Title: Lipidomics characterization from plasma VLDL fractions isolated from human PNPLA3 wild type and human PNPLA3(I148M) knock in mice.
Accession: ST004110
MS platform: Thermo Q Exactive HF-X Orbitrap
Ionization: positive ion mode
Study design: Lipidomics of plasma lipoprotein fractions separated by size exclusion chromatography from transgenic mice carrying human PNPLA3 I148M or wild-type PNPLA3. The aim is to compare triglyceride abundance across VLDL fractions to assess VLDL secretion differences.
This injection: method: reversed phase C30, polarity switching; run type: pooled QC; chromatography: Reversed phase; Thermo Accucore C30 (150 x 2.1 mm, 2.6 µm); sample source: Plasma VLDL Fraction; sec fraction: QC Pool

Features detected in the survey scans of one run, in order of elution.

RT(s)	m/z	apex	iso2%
1134	301.1620	2.4e5	-
1134	261.1961	2.2e5	-
1135	341.2660	4.9e5	-
1135	475.4621	2.4e5	-
1135	706.5937	2.3e5	-
1135	307.2489	2.2e5	-
1135	224.8398	2.1e5	-
1136	311.2557	2.8e5	-
1136	703.5400	2.3e5	-
1137	1014.7567	3.2e5	-
1137	219.1450	2.2e5	-
1137	279.1814	2.4e5	-
1137	760.8639	2.3e5	-
1138	325.1981	2.3e5	-
1138	635.6369	2.1e5	-
1141	568.5484	2.4e5	-
1141	294.9388	2.2e5	-
1142	814.7146	3.3e5	-
1142	301.1621	2.4e5	-
1142	801.4949	2.4e5	-
1142	272.9696	2.3e5	-
1142	267.1566	2.3e5	-
1143	319.2842	2.6e5	-
1143	409.1981	2.4e5	-
1143	483.2720	2.2e5	-
1143	309.2032	2.2e5	-
1144	265.1657	2.5e5	-
1144	674.7004	2.1e5	-
1144	672.6258	5.6e5	-
1144	224.8388	2.2e5	-
1145	650.6451	1.0e6	22
1145	632.6345	9.1e5	-
1145	593.5900	2.5e5	-
1146	209.1536	3.3e5	-
1146	211.1805	2.9e5	-
1146	287.1466	2.4e5	-
1147	257.1606	2.6e5	-
1148	1055.9440	2.3e5	-
1148	469.3933	2.1e5	-
1149	945.6951	4.9e5	-
1149	551.2408	3.6e5	-
1149	864.7082	3.5e5	-
1149	766.7173	3.3e5	-
1149	732.6172	3.1e5	-
1149	227.1866	2.8e5	-
1150	990.7552	8.7e5	33
1150	995.9119	6.5e5	46
1150	369.3506	3.4e5	-
1150	914.7236	2.8e5	-
1150	319.2843	2.3e5	-
1151	1017.8940	6.5e5	-
1151	443.1829	5.0e5	-
1151	1040.7719	3.3e5	-
1151	289.1621	2.9e5	-
1152	532.5286	3.2e5	-
1152	681.5928	2.9e5	-
1152	425.3663	2.2e5	-
1155	661.6084	3.9e5	-
1155	388.2540	2.9e5	-
1155	283.2128	2.1e5	-
1156	1276.3552	1.0e6	-
1156	542.4267	2.5e5	-
1156	248.1240	2.5e5	-
1156	311.1826	2.3e5	-
1156	282.1174	2.2e5	-
1156	265.2022	2.2e5	-
1156	219.0857	2.2e5	-
1157	812.6556	8.3e5	-
1157	639.5828	2.7e5	-
1158	817.6110	6.1e5	-
1158	795.6288	3.7e5	-
1158	381.1493	2.4e5	-
1158	421.3519	3.2e5	-
1158	674.7005	2.6e5	-
1159	814.7150	2.5e5	-
1161	287.1465	2.7e5	-
1161	279.1814	2.4e5	-
1161	1289.1170	2.3e5	-
1161	948.9149	2.1e5	-
1162	921.6948	4.2e5	-
1162	202.1436	2.4e5	-
1163	1037.7919	4.4e5	-
1163	345.1882	2.7e5	-
1163	635.6366	2.4e5	-
1163	265.2386	2.2e5	-
1164	890.7232	6.5e5	-
1164	232.1544	2.7e5	-
1164	1016.7705	1.1e6	39
1164	248.1353	2.5e5	-
1164	457.2772	2.4e5	-
1166	620.6211	2.4e5	-
1166	293.2697	2.3e5	-
1166	510.4039	2.2e5	-
1167	268.1020	2.7e5	-
1167	243.1565	2.4e5	-
1168	840.7082	3.5e5	-
1168	280.1759	2.4e5	-
1168	568.5485	2.4e5	-
1169	761.6709	4.9e5	-
1169	652.6427	2.2e5	-
